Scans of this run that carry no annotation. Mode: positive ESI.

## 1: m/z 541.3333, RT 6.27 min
97.0638 6
123.0804 5
128.0357 8
162.1086 6
167.1074 10
193.0836 7
227.1019 5
230.0867 6
242.2890 5
267.2495 6
295.2054 6
314.0228 5
327.2926 5
337.1022 8
340.2244 7
353.1905 5
353.2368 5
353.2755 9
367.6576 5
369.3392 6
383.3271 6
393.1194 5
413.8568 5
417.3134 6
418.1707 6
455.9974 5
463.2048 6
476.3129 9
483.0467 7
484.2668 5
492.7951 12
492.8707 5
498.3302 6
499.0880 5
539.2162 6
541.3309 100

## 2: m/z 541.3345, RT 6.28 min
117.0926 6
117.9956 4
135.0819 5
148.0632 4
221.0986 6
229.1605 8
248.1371 4
274.0186 5
285.1696 5
317.1791 10
321.2085 4
324.0693 4
325.2664 6
337.1002 14
341.2159 4
346.2455 4
353.3539 4
356.0807 4
358.3087 4
373.3080 5
380.2816 4
386.2099 4
390.0937 5
415.1740 4
423.2755 4
442.2716 4
461.2615 7
465.8944 5
468.5561 5
476.0239 5
482.2185 4
497.0558 8
507.3629 4
512.2778 4
539.3917 5
541.3354 100

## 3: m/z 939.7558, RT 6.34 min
321.2095 6
339.2209 36
340.2246 6
345.2382 19
357.2316 40
358.2342 8
375.2422 19
376.2463 4
639.4887 100
640.4926 37
641.4937 9

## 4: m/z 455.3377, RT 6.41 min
102.0568 10
140.0805 8
143.0361 12
147.0762 9
149.0142 6
155.0592 6
156.0133 8
165.0527 8
180.0493 7
201.0128 10
213.1631 6
228.1756 7
237.1182 7
244.1347 13
252.0807 6
257.2484 7
281.0050 10
282.2763 7
287.2113 6
289.1749 9
290.1560 9
307.1617 12
313.2747 80
314.2819 7
314.3788 7
347.9382 8
365.9176 6
393.2267 7
412.4044 7
419.3433 7
435.4883 8
436.2778 15
437.3021 11
445.2547 8
453.3810 7
455.3372 100

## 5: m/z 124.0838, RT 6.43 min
83.0606 8
84.9610 3
112.0372 2
124.0874 100

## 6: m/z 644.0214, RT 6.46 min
81.0312 34
131.0878 38
133.0987 37
134.0661 46
139.1116 40
170.0891 54
186.0736 38
215.1785 37
216.8713 37
224.1410 31
233.9684 34
237.1074 31
243.9452 29
261.1467 38
270.1731 31
280.9133 31
286.9996 34
293.0184 42
322.2274 46
332.1792 38
337.0837 46
337.1099 100
340.6726 45
351.3485 62
373.2686 52
386.2563 46
487.1600 66
508.4377 40
521.8673 37
525.2459 40
534.3090 43
592.4330 43
640.5708 52
641.3450 31
641.3748 32
641.4738 40

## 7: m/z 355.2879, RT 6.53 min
77.0072 37
80.9363 29
84.0826 26
90.0453 42
90.9627 43
99.1215 55
113.0442 26
131.0862 40
179.1442 34
182.0903 45
193.0358 32
206.1981 28
211.1499 28
214.1691 25
224.8970 52
225.1251 45
233.0756 34
257.0195 54
265.1061 46
265.2546 28
271.1034 49
285.1660 40
288.9138 49
309.1576 35
311.2948 49
331.3060 100
332.3035 75
336.2188 29
353.2771 35

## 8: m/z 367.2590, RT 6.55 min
365.1366 100

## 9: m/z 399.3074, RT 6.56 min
85.0296 6
85.1023 7
115.9673 5
123.0393 4
134.0637 4
161.0954 3
175.1174 6
192.0139 4
197.9478 4
199.0650 5
205.1412 4
215.1824 5
217.1930 3
218.0906 5
239.1644 4
243.2158 4
255.2068 4
261.1337 5
265.0726 5
285.0629 4
290.0037 3
313.1659 4
337.1460 4
339.0130 4
339.2201 4
345.9908 6
347.9913 5
353.3014 5
364.4448 5
376.1991 4
376.9981 4
381.3148 4
383.3173 10
394.9321 4
397.2590 6
399.3119 100

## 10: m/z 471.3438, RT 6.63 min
81.0712 6
108.0813 6
139.0317 7
147.1094 5
161.0209 7
165.0907 6
171.0000 8
175.0694 6
214.0763 5
221.0198 6
221.1466 6
226.9345 6
239.9581 5
248.1004 7
253.2016 5
285.1386 7
296.2986 5
297.2846 6
299.2017 5
323.2690 5
327.2920 21
334.0322 5
337.1052 12
362.2688 7
373.2104 6
396.1255 8
396.9328 5
405.0187 5
431.0995 7
433.9185 5
448.4996 10
451.0282 6
451.3534 6
456.1612 5
468.3447 5
471.3434 100

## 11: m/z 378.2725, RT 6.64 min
83.0862 33
85.0980 100
89.0558 32
106.0501 54
115.1161 35
118.0842 33
133.0837 44
145.0952 40
149.0591 39
149.1289 37
151.1132 70
171.1139 40
183.2122 88
233.0794 35
233.1576 32
255.1192 33
268.9462 39
275.1946 39
283.2618 42
287.2375 39
305.2533 72
308.1499 54
317.1599 30
334.3078 46
337.0977 33
339.1237 47
344.1034 39
355.2202 28
359.2525 33
360.3564 81
369.1254 33
376.1516 32

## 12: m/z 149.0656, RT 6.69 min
77.0382 15
95.0506 14
105.0324 100
106.0272 12
123.9612 9
128.0104 11
131.9766 7
132.9663 13

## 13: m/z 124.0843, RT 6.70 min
79.0553 2
83.0610 2
97.0762 2
107.0602 1
108.0647 2
122.0752 3
124.0867 100

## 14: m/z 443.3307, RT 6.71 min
101.0736 7
145.1032 13
148.0614 7
158.9597 6
175.1472 10
177.1625 11
187.1497 7
189.0671 8
191.1062 8
201.9980 11
202.0611 7
205.0873 6
219.1426 9
272.7460 6
276.8767 5
299.2546 5
300.2724 15
307.2085 6
310.0331 8
315.0971 9
316.1110 8
324.1203 10
341.2211 9
342.9617 7
367.1950 9
401.2298 7
420.3008 6
421.7114 10
423.2153 7
423.3833 13
441.1953 7
441.2925 5
443.3318 100

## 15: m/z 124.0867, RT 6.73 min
83.0589 2
124.0867 100

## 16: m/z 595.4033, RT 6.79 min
317.1774 65
318.1816 9
335.1895 100
336.1898 18
343.1671 5

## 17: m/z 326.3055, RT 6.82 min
95.0165 8
95.0838 13
97.1027 12
99.0416 8
110.1078 6
113.0290 7
123.0383 6
125.0923 7
125.1355 6
135.1056 7
169.1587 9
173.0971 6
188.0939 7
196.1148 11
215.0419 5
233.9073 5
237.0803 4
249.2598 8
259.1147 7
264.2728 6
265.2484 8
269.1212 7
269.1450 5
301.1488 8
305.3359 11
307.1624 11
308.2579 6
308.2975 6
309.2615 4
310.2988 15
314.6875 7
324.1278 5
324.2096 23
324.2813 9
324.3042 7
326.3020 100

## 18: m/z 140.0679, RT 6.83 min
85.0621 6
96.0816 8
97.0801 6
113.9669 6
114.0872 10
116.9717 6
119.9483 8
140.0678 100

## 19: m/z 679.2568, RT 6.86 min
337.0574 4
337.1058 61
338.1070 9
365.1349 100
366.1403 24
367.1399 5
538.5164 11

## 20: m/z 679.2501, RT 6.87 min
337.1036 55
338.1059 19
365.1363 100
366.1370 36
367.1432 6
537.4901 8
538.5195 9
677.4193 6

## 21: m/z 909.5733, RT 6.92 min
88.0475 12
145.0874 6
168.0698 6
199.1450 7
205.1118 9
261.1136 7
302.8102 7
339.1955 7
410.9769 6
459.0231 10
467.1186 6
470.1233 7
495.2430 7
501.1499 8
510.2666 8
539.8436 6
556.1799 6
592.2431 7
594.8951 6
595.2844 7
631.2893 9
647.0590 7
648.6381 7
684.6393 10
752.7591 7
757.8529 6
822.5178 6
838.0559 6
863.5510 6
863.6015 15
864.5712 8
869.5764 6
875.4377 6
905.6356 16
906.6356 12
909.5751 100

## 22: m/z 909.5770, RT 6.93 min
117.0923 5
132.9859 5
142.1227 7
204.0851 7
205.0803 5
217.0699 6
263.0047 7
300.9517 6
308.9245 5
319.0012 5
338.1010 7
339.1063 5
350.1347 5
359.1640 6
395.1893 5
439.8112 5
505.2525 8
519.3282 6
581.0537 6
581.9877 6
595.3201 8
616.6216 6
650.6085 7
684.3506 5
811.7260 6
828.4182 6
862.6854 6
863.5683 13
864.5791 10
864.7688 5
905.6411 6
906.6538 11
906.7156 5
907.3540 6
908.0698 7
909.5745 100

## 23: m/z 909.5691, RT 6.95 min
81.0226 5
132.9840 5
133.0838 6
191.0626 5
204.1335 5
217.0832 6
223.9987 5
226.1198 5
240.9663 6
290.0227 5
321.2589 5
337.1568 6
403.9012 5
415.2329 10
452.2431 5
453.1256 5
458.3035 6
463.2426 7
519.1254 5
562.3032 6
595.2909 5
607.4254 8
646.0753 8
675.2509 6
779.5225 5
801.4974 7
805.5244 10
806.5288 5
818.5917 5
863.5706 5
864.5886 6
888.6982 5
905.5606 6
905.6166 18
906.6245 8
909.5781 100

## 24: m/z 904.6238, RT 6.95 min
87.0434 94
100.8974 20
140.0650 19
140.8134 14
150.9845 20
165.0974 21
198.9620 20
203.1351 14
220.0404 18
233.0265 14
242.9538 14
252.2675 14
257.2282 20
263.1603 14
282.1437 20
288.9262 14
290.0859 14
299.1455 14
337.2509 14
407.1694 16
434.0378 16
437.0450 14
457.8705 18
471.2288 18
489.2935 15
531.3568 18
538.3901 20
587.3366 14
595.2837 19
679.2990 16
680.3248 14
681.2621 14
863.5828 16
864.5040 24
864.5872 49
904.6208 100

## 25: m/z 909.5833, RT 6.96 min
167.0691 5
168.0605 4
169.0891 7
203.1270 8
204.0858 9
213.2675 4
221.1464 6
264.2662 5
308.0726 5
313.1522 4
349.2641 5
357.1967 4
365.1365 5
366.0382 4
367.1512 6
368.8793 4
420.3201 4
435.2742 4
472.9011 4
496.2024 5
617.6275 4
631.1763 5
634.4190 6
657.3536 5
667.0915 5
684.6509 8
686.0134 5
729.7604 7
789.4590 4
821.9560 6
862.0236 4
863.5683 19
887.4960 5
905.6385 15
906.6680 5
909.5743 100

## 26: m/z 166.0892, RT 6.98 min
80.9454 16
84.0421 12
102.9686 12
106.0366 16
107.0628 13
121.9648 15
124.0892 100
125.0871 16
126.0659 9
149.0825 21

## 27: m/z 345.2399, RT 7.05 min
80.9323 2
105.0308 6
106.0370 6
136.0850 1
138.1416 2
154.9722 3
163.0760 22
164.0740 6
175.0290 2
179.1432 2
209.1081 2
215.0880 2
243.0946 2
248.9919 1
266.2743 3
287.1976 2
291.2433 2
305.1358 3
331.2954 4
339.7296 2
340.8316 2
343.1430 2
345.2428 100

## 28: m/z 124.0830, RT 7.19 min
83.0605 3
102.9890 2
109.9990 3
116.9710 1
124.0866 100

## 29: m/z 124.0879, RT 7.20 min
83.0620 7
110.9418 2
111.9430 2
124.0863 100

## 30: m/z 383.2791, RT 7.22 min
97.0992 10
104.0442 10
119.0471 9
146.0272 9
181.0808 8
189.1005 8
193.0843 9
201.0370 6
205.1000 9
220.1495 6
227.1055 7
230.0668 9
245.2326 6
249.1099 8
255.2120 7
280.0389 5
283.1147 5
297.9926 6
325.0922 7
327.1206 7
332.1473 6
336.3952 7
337.2193 7
347.3007 7
365.2616 7
381.1345 8
381.1741 7
381.1941 12
381.2557 9
381.3213 5
383.2757 100

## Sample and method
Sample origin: Homo sapiens
MS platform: impact
Preparation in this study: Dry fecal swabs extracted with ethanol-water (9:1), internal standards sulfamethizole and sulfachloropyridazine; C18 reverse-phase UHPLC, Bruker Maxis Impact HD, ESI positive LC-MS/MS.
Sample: material: feces; time: day 18; clinical group: healthy; extract: ethanol-water (9:1); method: C18 reverse phase, ESI positive, Maxis Impact HD
Dataset: Malawi Legume Study
Tags: Stool, metabolomics
